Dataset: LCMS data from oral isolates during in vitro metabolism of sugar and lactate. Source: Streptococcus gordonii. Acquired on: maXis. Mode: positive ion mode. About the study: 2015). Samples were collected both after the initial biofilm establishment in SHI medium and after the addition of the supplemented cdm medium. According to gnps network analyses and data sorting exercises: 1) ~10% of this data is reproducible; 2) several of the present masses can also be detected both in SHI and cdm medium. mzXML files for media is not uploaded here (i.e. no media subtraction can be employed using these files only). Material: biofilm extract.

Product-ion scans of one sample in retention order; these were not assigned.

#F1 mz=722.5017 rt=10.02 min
strong (>30%): 184.0732 247.2020 283.1862 306.2749 320.1514 322.9278 340.2233 360.1195 379.3008 390.8723 406.3199 411.7657 413.3098 414.2612 419.1858 419.3155 448.3404 458.8051 492.1897 494.9797 524.3105 527.6378 546.2821 551.5977 577.6479 641.3418 649.2740 650.3749 654.3860 690.9211 708.2230 719.3676 719.8480 720.1879 720.3287 722.5063

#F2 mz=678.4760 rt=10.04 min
strong (>30%): 184.0724 327.2281 661.4521 663.4577 678.4750
medium (5-30%): 147.0829 169.0870 185.8867 199.0858 214.1069 221.1323 247.2087 257.1423 363.1700 366.0504 373.1324 373.2746 375.2467 393.3156 489.0203 492.8125 517.2844 522.7941 540.9367 541.4460 569.1415 610.8677 626.5898 634.8567 646.3809 647.3940 658.7252 663.1765 675.4341 675.8752 676.4548

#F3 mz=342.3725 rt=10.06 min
strong (>30%): 342.3708
medium (5-30%): 134.9962 164.9999 172.1676 174.1866 186.9193 197.9866 202.2207 204.1156 213.2401 214.0779 229.1077 230.2479 232.2482 264.2630 296.1790 298.3460 305.2171 306.2994 310.3145 314.1970 314.8817 320.9817 323.2462 324.3277 339.1743 339.3319 340.1860 340.3262
weak (<5%): 215.0720 231.2555 301.1282 324.3600

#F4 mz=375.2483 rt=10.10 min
strong (>30%): 375.2497
medium (5-30%): 111.0479 116.9849 135.0049 141.1675 149.0153 156.0942 157.0081 157.0629 181.1017 193.9608 198.0818 247.0877 284.2825 292.0323 302.9925 308.0085 308.9838 310.8722 314.1230 319.1943 325.0629 331.2349 334.3026 336.0867 348.9790 356.1199 359.1723 361.3140 372.7136 373.1940 373.2286

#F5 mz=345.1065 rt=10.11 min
strong (>30%): 345.1060
medium (5-30%): 156.1378
weak (<5%): 137.9209 155.9649 157.1417 164.0835 166.0831 174.1816 176.8895 177.0060 229.1921 231.2546 241.0004 246.1689 251.1461 273.1099 277.9527 281.2406 282.9988 283.1127 286.3129 299.1492 305.2415 306.0870 318.1534 326.1008 340.9029 342.3375 342.3727 343.2265 343.3783

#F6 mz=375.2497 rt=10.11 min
strong (>30%): 375.2497
medium (5-30%): 105.0676 129.0489 135.0055 141.0469 157.1378 161.1295 178.9548 194.9572 207.1121 244.9421 245.9472 246.1970 247.9269 249.1034 253.9039 258.9391 285.1557 308.9873 319.9557 320.1800 320.9996 322.1595 325.2065 325.6912 328.1958 333.2191 333.9170 341.1087 341.6640 353.1928 361.2876 371.2052 373.2748
weak (<5%): 334.9033 343.2144

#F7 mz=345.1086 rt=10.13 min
strong (>30%): 345.1068
medium (5-30%): 156.1378
weak (<5%): 157.1398 343.2231

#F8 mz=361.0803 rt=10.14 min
strong (>30%): 358.3709 359.3676
medium (5-30%): 155.8083 156.0643 156.1393 157.1411 199.0577 219.1421 284.9405 322.2451 341.3659 342.1035 342.1937 345.1061 351.1030 359.1910 359.3230 361.0836
weak (<5%): 206.1279 264.9687 351.2504

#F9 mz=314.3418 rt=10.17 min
strong (>30%): 314.3408
medium (5-30%): 95.0861 130.1658 140.1430 171.1402 177.0191 184.0739 211.1758 223.0511 274.0946 291.6887 292.1930 293.1691 296.3297 311.0721 312.7733
weak (<5%): 117.0688 135.0031 149.0104 186.0441 265.2505 268.2865 291.0602 297.3137 312.3194 312.3828

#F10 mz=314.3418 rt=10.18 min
strong (>30%): 314.3409
medium (5-30%): 105.0308 128.0627 149.1246 166.9998 179.9571 184.0759 248.0489 255.1102 266.9062 269.2980 270.1478 278.9555 291.6847 292.1818 295.1865 296.3216 296.3467 297.3348 306.1356 312.0558 312.2561
weak (<5%): 93.9812 167.0461 190.9678 202.9344 240.9941 250.9378 253.8942 275.8893 280.0901 288.7188 295.0907 297.2759 298.0760 312.3315

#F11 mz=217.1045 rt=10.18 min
strong (>30%): 217.1051
medium (5-30%): 119.0930 131.0046 137.0247 156.8858 177.0059 185.0059 186.1174 189.9626 199.0549

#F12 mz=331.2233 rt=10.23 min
strong (>30%): 331.2220
medium (5-30%): 112.9878 145.0168 149.0565 156.9631 168.8696 193.9690 213.1121 230.9458 256.9890 270.3131 271.0349 271.3135 272.3176 285.2227 293.1588 312.3194 313.1957 318.7178 329.1960 329.2563 329.3755
